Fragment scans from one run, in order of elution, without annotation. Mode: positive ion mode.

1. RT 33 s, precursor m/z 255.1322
[255.1330, 100];[209.1286, 13];[110.0713, 11];[156.0766, 10];
[70.0654, 8];[142.0479, 7];[229.7625, 7];[78.0943, 6];
[181.0867, 6];[96.9683, 6]

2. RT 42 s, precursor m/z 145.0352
[122.0192, 100];[97.0077, 11];[121.9664, 8];[84.9599, 7]

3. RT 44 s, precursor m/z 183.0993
[183.0994, 100];[113.9637, 7];[168.0742, 6]

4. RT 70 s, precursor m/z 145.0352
[122.0192, 100];[121.9660, 10];[84.9597, 7];[97.0075, 7];
[118.0653, 4]

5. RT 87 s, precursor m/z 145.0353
[122.0192, 100];[121.9661, 11];[97.0077, 10];[84.9598, 8];
[104.0089, 4];[117.0700, 4]

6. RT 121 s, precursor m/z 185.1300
[86.0965, 100];[85.0397, 86];[157.1341, 16];[185.1297, 4];
[174.9863, 3]

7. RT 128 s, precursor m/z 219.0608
[219.0604, 100];[133.0240, 15];[149.0192, 12];[62.9823, 9];
[120.0811, 5];[132.1283, 3]

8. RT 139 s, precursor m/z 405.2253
[405.2248, 100];[72.0812, 13];[70.0656, 12];[84.0809, 11];
[387.2103, 8];[340.3726, 8];[86.0966, 8];[129.1023, 7];
[189.9067, 7];[329.1151, 7]

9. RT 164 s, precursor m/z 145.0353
[122.0192, 100];[121.9661, 26];[97.0077, 9];[62.9296, 5];
[84.9598, 5];[104.0088, 3];[103.9556, 3];[78.9973, 2]

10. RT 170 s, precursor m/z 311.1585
[311.1555, 100];[225.1102, 44];[265.0858, 28];[177.1525, 6];
[84.0811, 6];[80.9818, 6]

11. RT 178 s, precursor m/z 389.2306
[389.2300, 100];[86.0966, 15];[70.0654, 5];[345.9089, 4];
[72.0811, 3]

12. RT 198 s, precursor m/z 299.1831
[299.1803, 100];[179.0333, 30];[159.1166, 8];[258.8726, 8];
[91.9110, 7];[143.0596, 6]

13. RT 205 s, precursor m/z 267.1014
[267.0992, 100];[249.0913, 35];[225.0909, 32];[221.0960, 31];
[107.0491, 13];[214.8663, 8];[163.8954, 7]

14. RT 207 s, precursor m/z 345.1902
[345.1886, 100];[273.1669, 64];[91.9124, 5];[131.9533, 3]

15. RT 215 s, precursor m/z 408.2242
[182.0923, 100];[408.2241, 36];[136.0869, 20];[183.0960, 5]

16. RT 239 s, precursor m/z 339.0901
[90.9766, 100];[271.1024, 55];[311.0943, 10];[293.0838, 9];
[87.9770, 8];[272.1059, 4];[152.9650, 3];[62.9821, 3];
[289.1130, 2]

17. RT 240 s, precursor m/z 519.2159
[311.0945, 100];[293.0843, 87];[87.9770, 77];[271.1024, 74];
[152.9645, 20];[62.9821, 10];[294.0876, 6];[312.0980, 6];
[127.9695, 3];[272.1056, 2]

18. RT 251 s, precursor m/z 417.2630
[381.2432, 100];[417.2661, 85];[399.2531, 66];[363.2322, 44];
[107.0856, 43];[135.0805, 31];[273.1476, 31];[241.1215, 29];
[275.1650, 16];[95.0857, 16];[255.1389, 15];[353.2482, 14];
[81.0701, 14];[197.1323, 13];[123.0803, 13];[121.1014, 13];
[85.0652, 12];[189.1270, 11];[145.1009, 11];[345.2214, 11];
[215.1433, 10];[147.1164, 10]

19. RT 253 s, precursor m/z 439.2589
[232.1220, 100];[371.2581, 96];[275.1276, 41];[250.1323, 34];
[389.2699, 21];[353.2471, 17];[214.1113, 14];[372.2602, 10];
[293.1363, 5];[257.1179, 5];[232.1449, 5];[414.2678, 3];
[131.1178, 3];[71.0858, 3];[155.1370, 3];[276.1302, 3];
[400.4752, 3];[175.9180, 2];[261.8473, 2];[68.9128, 2]

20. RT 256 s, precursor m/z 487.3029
[487.2982, 100];[233.1220, 6];[95.9100, 5]

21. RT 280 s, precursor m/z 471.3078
[471.3091, 100];[431.2773, 78];[394.2474, 6];[112.8930, 6];
[373.2323, 5];[81.0350, 5]

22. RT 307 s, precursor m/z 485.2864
[485.2807, 100];[467.2717, 29];[288.3291, 4];[90.9768, 3];
[469.7926, 3];[360.0430, 3]

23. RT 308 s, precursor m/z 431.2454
[431.2463, 100];[413.2272, 31];[395.2245, 6];[71.8929, 3];
[51.0220, 3];[174.8914, 3];[73.0262, 2];[159.8400, 2];
[70.0824, 2]

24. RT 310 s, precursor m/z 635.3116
[349.1433, 100];[367.1558, 25];[224.0599, 23];[331.1362, 7];
[510.2275, 6];[350.1453, 6];[385.1411, 5];[84.0822, 5];
[254.0706, 4];[380.6871, 4];[486.5609, 4];[231.7894, 4];
[262.9545, 4];[234.0453, 4]

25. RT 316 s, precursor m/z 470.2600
[447.2409, 100];[429.2320, 24];[80.9480, 19];[447.2978, 7];
[448.2435, 7];[282.7547, 4];[215.0127, 4];[199.7698, 4]

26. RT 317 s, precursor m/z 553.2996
[202.0836, 100];[327.1681, 25];[148.0729, 15];[90.7723, 7];
[139.2555, 7];[190.3068, 7];[93.4592, 5];[65.8602, 5];
[58.8173, 5]

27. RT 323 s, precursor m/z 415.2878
[80.9480, 100];[411.7243, 43];[348.6801, 43];[170.0869, 42];
[176.0130, 41];[55.0192, 32]

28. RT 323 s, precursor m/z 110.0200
[87.0041, 100];[96.0092, 12];[67.0546, 10];[77.9989, 9];
[72.9373, 7];[90.9477, 4];[81.0699, 3]

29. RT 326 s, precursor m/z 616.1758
[616.1759, 100];[557.1613, 39];[558.1643, 12];[498.1507, 10];
[485.3011, 7];[558.6906, 7]

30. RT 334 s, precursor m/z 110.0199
[87.0041, 100];[96.0093, 13];[77.9989, 8];[72.9375, 7];
[86.0066, 4];[90.9478, 4];[67.0546, 4]

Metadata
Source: Rattus norvegicus
Instrument: Q Exactive
Preparation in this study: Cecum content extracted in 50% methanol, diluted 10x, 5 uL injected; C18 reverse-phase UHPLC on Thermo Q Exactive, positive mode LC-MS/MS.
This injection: method: C18 reverse phase, positive mode, Q Exactive; extract: 50% MeOH; setting: site NY; material: cecum
Project: CMI - SEED - Cecum Metabolomics
